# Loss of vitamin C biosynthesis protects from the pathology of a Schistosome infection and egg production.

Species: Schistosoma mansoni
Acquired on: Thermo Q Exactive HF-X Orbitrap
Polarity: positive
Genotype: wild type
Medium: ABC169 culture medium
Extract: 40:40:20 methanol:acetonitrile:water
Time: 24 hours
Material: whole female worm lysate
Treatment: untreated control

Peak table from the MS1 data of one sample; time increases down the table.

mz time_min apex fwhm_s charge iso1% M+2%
116.400 6.29 1.4e6 10 - - -
80.049 6.29 1.1e6 7 - - -
159.112 6.29 3.2e5 6 - - -
225.384 6.31 9.4e5 15 - - -
368.165 6.31 7.8e5 14 - - -
194.117 6.31 7.1e5 15 - - -
115.727 6.31 3.9e5 22 - - -
376.137 6.31 3.6e5 9 - - -
77.823 6.31 2.8e5 17 - - -
77.869 6.31 2.7e5 19 - - -
115.742 6.33 1.4e6 11 - - -
98.060 6.33 6.4e5 15 - - -
300.471 6.33 4.2e5 34 - - -
356.173 6.33 3.9e5 10 - - -
283.069 6.35 1.3e6 17 - - -
114.055 6.37 8.9e5 23 - - -
454.300 6.37 6.8e5 11 - - -
98.096 6.37 4.9e5 20 - - -
472.174 6.37 3.1e5 14 - - -
239.038 6.39 1.3e6 12 - - -
185.164 6.39 1.2e6 7 - - -
241.154 6.39 1.1e6 11 - - -
239.115 6.39 1.0e6 14 - - -
259.113 6.39 5.4e5 22 - - -
429.087 6.39 3.7e5 19 - - -
185.164 6.40 1.5e6 7 - - -
199.180 6.40 1.5e6 10 - - -
184.169 6.40 1.2e6 7 - - -
128.070 6.40 9.0e5 31 - - -
282.118 6.40 8.7e5 10 - - -
239.122 6.40 4.9e5 12 - - -
84.081 6.40 4.6e5 51 - - -
228.101 6.40 2.6e5 6 - - -
450.192 6.40 2.2e5 10 - - -
240.103 6.42 5.5e5 7 - - -
975.380 6.44 3.9e5 5 - - -
240.082 6.44 1.8e5 9 - - -
77.880 6.44 1.8e5 9 - - -
515.159 6.46 2.3e6 10 1 17 10
737.282 6.46 1.6e6 9 1 27 17
178.122 6.46 1.6e6 6 - - -
521.166 6.46 9.6e5 15 - - -
123.116 6.46 6.2e5 5 - - -
759.265 6.46 6.1e5 10 1 36 -
537.141 6.46 5.0e5 14 - - -
120.081 6.46 4.5e5 26 - - -
775.240 6.46 3.4e5 6 - - -
715.300 6.46 3.2e5 6 - - -
710.273 6.46 2.3e5 10 - - -
229.118 6.46 2.1e5 10 - - -
263.083 6.48 6.6e5 15 - - -
260.196 6.48 4.0e5 12 - - -
238.135 6.48 2.6e5 12 - - -
144.101 6.48 1.8e5 8 - - -
130.086 6.48 1.6e5 13 - - -
186.123 6.48 1.6e5 27 - - -
161.133 6.48 1.5e5 6 - - -
119.119 6.50 9.7e5 6 - - -
298.162 6.50 6.1e5 20 - - -
356.220 6.50 6.0e5 5 - - -
162.129 6.50 5.1e5 7 - - -
559.122 6.50 4.9e5 15 - - -
753.248 6.50 4.7e5 9 - - -
797.220 6.50 3.7e5 11 - - -
120.065 6.50 3.1e5 14 - - -
315.016 6.50 2.2e5 14 - - -
144.065 6.50 2.1e5 13 - - -
420.177 6.50 2.0e5 8 - - -
515.148 6.50 1.7e5 7 - - -
100.350 6.50 1.5e5 9 - - -
90.091 6.52 1.6e6 7 - - -
299.043 6.52 1.1e6 26 - - -
302.113 6.52 6.7e5 11 - - -
115.123 6.52 6.0e5 6 - - -
521.155 6.52 2.8e5 10 - - -
146.081 6.52 2.6e5 10 - - -
360.179 6.52 2.5e5 7 - - -
299.154 6.52 2.0e5 7 - - -
204.086 6.52 1.9e5 10 - - -
110.060 6.52 1.9e5 13 - - -
229.154 6.54 3.0e5 6 - - -
111.055 6.54 2.7e5 30 - - -
306.158 6.54 2.4e5 14 - - -
385.152 6.54 1.1e5 6 - - -
113.107 6.56 1.1e6 9 - - -
188.074 6.56 5.6e5 3 - - -
309.137 6.56 4.2e5 6 - - -
111.091 6.56 3.4e5 6 - - -
318.078 6.56 3.2e5 9 - - -
178.143 6.56 2.3e5 5 - - -
101.107 6.56 2.1e5 8 - - -
288.202 6.56 1.8e5 7 - - -
130.122 6.56 1.3e5 5 - - -
142.086 6.56 1.2e5 9 - - -
71.069 6.56 1.0e5 8 - - -
251.054 6.56 7.6e4 10 - - -
170.128 6.58 1.9e6 5 - - -
123.091 6.58 1.5e5 5 - - -
113.071 6.58 1.4e5 8 - - -
120.966 6.58 1.4e5 10 - - -
